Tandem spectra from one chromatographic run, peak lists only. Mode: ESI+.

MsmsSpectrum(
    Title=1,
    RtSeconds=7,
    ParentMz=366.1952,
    mass_to_charge=[279.091, 88.114, 201.046, 282.179, 223.106, 306.145, 181.059, 314.923, 306.207, 283.189, 265.127, 306.187, 304.024, 245.991, 138.100, 127.099, 101.062, 349.293, 324.208, 306.170, 84.081, 100.112],
    i=[9999, 3488, 1299, 1125, 1102, 669, 515, 388, 383, 368, 356, 335, 286, 257, 257, 247, 220, 204, 197, 191, 175, 164]
)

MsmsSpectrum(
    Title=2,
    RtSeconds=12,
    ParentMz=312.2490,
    mass_to_charge=[295.179, 183.094, 221.105, 239.136, 88.110, 295.125, 295.208, 193.113, 239.114, 121.056, 211.124, 221.122, 183.064, 89.061, 100.106, 211.155, 133.097, 277.199, 175.102, 211.096, 85.026, 161.085],
    i=[9999, 6586, 2837, 1623, 1478, 1147, 1147, 1061, 1033, 997, 970, 851, 774, 720, 716, 693, 660, 635, 631, 554, 528, 484]
)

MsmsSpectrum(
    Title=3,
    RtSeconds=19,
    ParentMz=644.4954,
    mass_to_charge=[644.487, 459.273, 626.250, 612.257, 89.063, 133.086, 177.109, 221.140, 73.029, 635.891, 265.158, 279.097, 401.210, 642.739, 353.213, 609.333, 219.116, 608.296, 557.324, 600.242, 415.270, 385.164],
    i=[9999, 2259, 1792, 1772, 1637, 1128, 889, 796, 674, 568, 504, 471, 451, 428, 424, 417, 417, 417, 399, 345, 344, 332]
)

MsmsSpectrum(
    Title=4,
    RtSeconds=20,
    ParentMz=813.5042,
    mass_to_charge=[184.074, 133.087, 177.112, 628.550, 796.347, 611.251, 624.242, 769.298, 89.061, 753.326, 811.372, 811.513, 795.230, 221.137, 811.154, 804.937, 624.320, 811.255, 795.288, 434.207, 811.010, 778.480],
    i=[9999, 8147, 6756, 6096, 4519, 3817, 3762, 3748, 3406, 3177, 2969, 2859, 2830, 2756, 2639, 2629, 2603, 2528, 2504, 2412, 2309, 2261]
)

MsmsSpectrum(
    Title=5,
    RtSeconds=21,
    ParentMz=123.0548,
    mass_to_charge=[80.047, 78.032, 53.039, 96.040, 106.025, 51.024, 79.040, 105.043, 52.020, 106.039],
    i=[9999, 4209, 1469, 870, 566, 445, 272, 225, 178, 130]
)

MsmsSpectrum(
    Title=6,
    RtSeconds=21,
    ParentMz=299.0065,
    mass_to_charge=[216.991, 299.004, 135.003, 255.132, 217.081, 217.044, 104.992, 239.006, 187.003, 130.936],
    i=[9999, 5498, 4065, 3077, 2465, 182, 180, 173, 170, 119]
)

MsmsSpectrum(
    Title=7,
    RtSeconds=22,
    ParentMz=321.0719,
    mass_to_charge=[321.071, 277.084, 243.095, 230.088, 136.021, 239.128, 202.067, 200.056, 157.081, 174.039, 239.095, 231.097, 162.037, 238.996, 304.185, 181.089, 234.043, 176.052, 188.053, 262.978, 229.079, 158.100],
    i=[9999, 2907, 1454, 1045, 549, 542, 430, 419, 405, 386, 359, 356, 328, 323, 302, 270, 245, 234, 230, 228, 226, 188]
)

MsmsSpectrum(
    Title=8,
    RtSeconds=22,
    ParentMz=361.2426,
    mass_to_charge=[279.122, 278.954, 279.151, 301.133, 186.995, 196.992, 120.970, 135.001, 197.116, 217.098, 216.990, 301.179, 333.143, 273.122, 283.131, 196.979, 240.911, 233.120, 299.122, 278.996, 199.090, 255.130],
    i=[9999, 5369, 1793, 1614, 1280, 1153, 931, 768, 689, 665, 652, 613, 573, 542, 462, 456, 426, 419, 407, 393, 388, 376]
)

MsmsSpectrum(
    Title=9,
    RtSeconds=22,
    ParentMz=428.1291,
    mass_to_charge=[345.986, 263.987, 262.982, 428.129, 344.983, 264.132, 346.142, 104.991, 346.030, 315.090, 260.925, 315.109, 182.023, 296.149, 186.995, 346.196, 375.275, 370.187, 298.170, 263.947, 263.126, 105.994],
    i=[9999, 4991, 4108, 3363, 2447, 2231, 1678, 1637, 1605, 1393, 1349, 975, 953, 945, 805, 803, 608, 604, 542, 510, 509, 485]
)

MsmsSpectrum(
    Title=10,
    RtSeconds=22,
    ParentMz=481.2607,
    mass_to_charge=[481.260, 280.079, 317.096, 399.205, 420.980, 316.984, 234.963, 251.128, 399.168, 268.995, 399.092, 235.075, 399.042, 316.921, 383.166, 295.141, 253.136, 463.217, 399.071, 259.137, 284.973, 338.966],
    i=[9999, 2040, 1269, 607, 604, 592, 572, 565, 562, 550, 507, 494, 478, 464, 414, 395, 389, 376, 376, 370, 366, 356]
)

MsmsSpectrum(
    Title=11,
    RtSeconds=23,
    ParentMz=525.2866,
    mass_to_charge=[525.284, 360.960, 278.953, 442.949, 443.060, 361.017, 268.998, 299.124, 325.160, 186.994, 309.163, 295.146, 465.106, 345.109, 443.209, 344.980, 465.229, 271.145, 293.174, 262.980, 295.091, 325.098],
    i=[9999, 3442, 1236, 1070, 868, 784, 774, 749, 675, 658, 579, 528, 497, 464, 445, 428, 414, 411, 394, 389, 346, 346]
)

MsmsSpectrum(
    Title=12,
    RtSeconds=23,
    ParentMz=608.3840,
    mass_to_charge=[608.378, 591.349, 415.311, 548.128, 444.141, 315.103, 379.192, 299.124, 444.284, 360.953, 336.162, 578.396, 104.993, 433.007, 268.998, 414.268, 266.063, 186.992, 312.136, 444.215, 391.154, 384.138],
    i=[9999, 4206, 2888, 1809, 1628, 1525, 1505, 1114, 1086, 979, 945, 826, 792, 715, 704, 699, 680, 646, 607, 530, 509, 505]
)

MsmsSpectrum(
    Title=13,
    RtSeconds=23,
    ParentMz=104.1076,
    mass_to_charge=[104.104, 60.081, 58.065, 59.073, 86.093],
    i=[9999, 3134, 2108, 220, 54]
)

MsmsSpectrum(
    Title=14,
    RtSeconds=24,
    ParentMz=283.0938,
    mass_to_charge=[283.096, 223.095, 225.149, 201.086, 265.169, 265.141, 265.190, 223.119, 265.104, 205.080, 242.093, 145.099, 201.114, 229.160, 123.083, 181.083, 211.094, 247.169, 201.048, 223.140, 119.062, 137.098],
    i=[9999, 1566, 912, 603, 571, 564, 513, 423, 410, 406, 392, 341, 335, 334, 314, 275, 275, 272, 268, 259, 240, 240]
)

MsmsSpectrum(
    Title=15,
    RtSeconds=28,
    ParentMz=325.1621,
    mass_to_charge=[325.159, 195.098, 265.136, 267.158, 307.222, 307.148, 289.179, 223.104, 193.081, 251.121, 209.073, 265.081, 235.132, 183.058, 237.124, 123.083, 137.054, 153.091, 197.087, 307.175, 195.002, 193.088],
    i=[9999, 730, 702, 514, 413, 389, 327, 313, 284, 277, 265, 256, 241, 221, 215, 213, 198, 194, 184, 184, 183, 177]
)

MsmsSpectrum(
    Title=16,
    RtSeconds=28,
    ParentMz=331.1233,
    mass_to_charge=[331.125, 271.102, 104.992, 313.141, 123.082, 98.983, 313.214, 314.239, 296.222, 314.158, 278.225, 275.095, 88.114, 314.142, 255.155, 101.063, 314.205, 150.023, 215.130, 296.243, 181.121, 219.143],
    i=[9999, 7167, 5565, 1071, 1045, 952, 841, 821, 659, 651, 577, 574, 556, 536, 533, 528, 525, 420, 380, 367, 320, 320]
)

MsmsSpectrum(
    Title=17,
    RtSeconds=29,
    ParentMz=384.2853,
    mass_to_charge=[367.268, 88.114, 366.118, 349.245, 348.107, 100.112, 349.194, 367.215, 117.091, 102.131, 366.173, 151.083, 252.105, 265.087, 217.980, 309.169, 123.043, 164.074, 171.114, 331.239, 285.076, 283.168],
    i=[9999, 4757, 3277, 2923, 2578, 2377, 2213, 2080, 1763, 1682, 1605, 1456, 1410, 1205, 1166, 1041, 1040, 1012, 904, 898, 833, 830]
)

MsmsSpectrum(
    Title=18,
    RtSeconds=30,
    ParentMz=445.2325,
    mass_to_charge=[445.232, 325.108, 59.063, 325.142, 265.085, 385.150, 385.197, 410.232, 428.242, 385.040, 283.092, 98.975, 255.033, 428.309, 325.040, 343.117, 195.008, 343.160, 343.147, 219.083, 362.188, 366.232],
    i=[9999, 2607, 1977, 1152, 1091, 980, 878, 781, 677, 632, 355, 327, 296, 270, 211, 208, 182, 169, 157, 154, 134, 115]
)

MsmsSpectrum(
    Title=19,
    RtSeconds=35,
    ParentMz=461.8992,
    mass_to_charge=[341.014, 370.163, 102.134, 119.085, 88.114],
    i=[9999, 2316, 1825, 657, 565]
)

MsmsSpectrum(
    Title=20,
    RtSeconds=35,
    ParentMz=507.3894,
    mass_to_charge=[507.388, 132.138, 403.102, 490.344, 132.160, 420.226, 376.256, 490.208, 490.317, 122.027, 88.117, 86.098, 86.106, 132.107, 171.118],
    i=[9999, 6933, 1054, 799, 566, 404, 382, 291, 291, 290, 277, 274, 244, 226, 172]
)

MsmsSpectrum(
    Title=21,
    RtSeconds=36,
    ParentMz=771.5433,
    mass_to_charge=[377.261, 378.264, 394.289, 771.546, 376.259, 395.292, 379.268, 396.295, 393.283, 754.512, 398.243, 725.214, 754.541, 377.068, 711.302, 377.311, 754.477, 711.249, 397.087, 380.047],
    i=[9999, 9721, 5288, 5278, 4614, 4560, 4165, 2695, 1870, 1617, 606, 310, 252, 224, 192, 168, 158, 115, 115, 112]
)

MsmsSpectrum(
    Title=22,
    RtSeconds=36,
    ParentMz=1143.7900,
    mass_to_charge=[393.285, 768.533, 376.259, 751.510, 1143.786, 766.071],
    i=[9999, 8368, 7021, 2544, 1915, 127]
)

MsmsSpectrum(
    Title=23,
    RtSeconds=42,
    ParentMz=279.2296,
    mass_to_charge=[98.976, 158.996, 159.033, 201.047, 149.023, 219.055, 279.228, 219.090, 219.018, 88.114, 173.052, 95.086, 54.989, 177.004, 205.087, 121.030, 81.070, 177.043, 137.132, 173.130, 181.119, 109.101],
    i=[9999, 5903, 5644, 3435, 3291, 2217, 1817, 1472, 731, 361, 352, 239, 235, 232, 227, 187, 158, 145, 130, 128, 120, 119]
)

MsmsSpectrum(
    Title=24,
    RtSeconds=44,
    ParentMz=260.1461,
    mass_to_charge=[260.146, 98.976, 174.036, 159.033, 140.002, 158.995, 200.059, 175.043, 173.028, 200.022, 219.054, 188.053, 176.051, 54.989, 219.090, 207.207, 202.075, 177.047, 162.041, 243.226, 149.037, 137.133],
    i=[9999, 6264, 3361, 2010, 1929, 1280, 944, 511, 443, 367, 352, 326, 300, 188, 179, 145, 121, 113, 108, 108, 104, 100]
)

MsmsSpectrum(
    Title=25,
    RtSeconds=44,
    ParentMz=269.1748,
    mass_to_charge=[195.100, 167.106, 269.175, 251.205, 177.090, 151.075, 209.155, 197.102, 119.087, 150.025, 195.139, 85.029, 252.140, 59.063, 251.186, 175.143, 196.102, 193.119, 177.101, 95.083, 139.071, 233.190],
    i=[9999, 3073, 2040, 1111, 740, 651, 488, 379, 313, 310, 283, 273, 268, 233, 206, 201, 189, 188, 173, 164, 159, 154]
)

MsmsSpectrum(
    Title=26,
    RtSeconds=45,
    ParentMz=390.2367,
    mass_to_charge=[390.238, 306.179, 373.317, 57.072, 88.115, 349.203, 223.101, 373.196, 372.209, 355.287, 334.191, 373.249, 355.227, 109.107, 157.089, 372.235, 372.253, 222.121],
    i=[9999, 2213, 640, 417, 400, 275, 275, 213, 213, 208, 202, 142, 139, 115, 92, 71, 71, 55]
)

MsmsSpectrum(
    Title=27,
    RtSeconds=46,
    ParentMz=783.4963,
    mass_to_charge=[392.253, 783.494, 374.239, 308.196, 765.434, 391.255],
    i=[9999, 2014, 1272, 1094, 415, 198]
)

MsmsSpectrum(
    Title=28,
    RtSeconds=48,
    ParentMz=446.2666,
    mass_to_charge=[88.114, 100.113, 356.160, 413.222, 387.205, 428.902, 429.353, 59.061, 351.206, 83.084, 59.065, 83.097, 428.881, 413.213, 411.302],
    i=[9999, 7846, 7746, 3306, 2134, 1684, 1123, 1041, 1016, 988, 833, 741, 561, 551, 550]
)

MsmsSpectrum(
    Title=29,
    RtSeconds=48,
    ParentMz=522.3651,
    mass_to_charge=[522.359, 102.128, 423.350, 481.331, 346.280, 337.265, 406.330, 60.082, 462.136, 462.228, 314.196, 100.111, 449.145, 88.112, 423.372, 133.097, 462.261],
    i=[9999, 2800, 596, 424, 385, 304, 222, 192, 178, 178, 147, 138, 117, 116, 114, 64, 59]
)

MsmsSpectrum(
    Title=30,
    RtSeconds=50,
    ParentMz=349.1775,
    mass_to_charge=[277.123, 105.034, 249.128, 213.096, 331.152, 119.089, 276.202, 314.921, 157.104, 296.914, 291.137, 332.016, 185.097, 289.199, 289.244, 277.899, 243.127, 153.052, 331.950, 313.933, 91.053, 249.141],
    i=[9999, 2773, 2728, 2016, 2001, 1971, 1828, 1673, 1576, 1354, 1341, 1145, 1069, 1069, 1069, 1048, 980, 875, 859, 835, 750, 744]
)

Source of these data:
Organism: Mus musculus
Sample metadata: genotype: db/db; health: diabetic; material: kidney; enos background: +/+
Project: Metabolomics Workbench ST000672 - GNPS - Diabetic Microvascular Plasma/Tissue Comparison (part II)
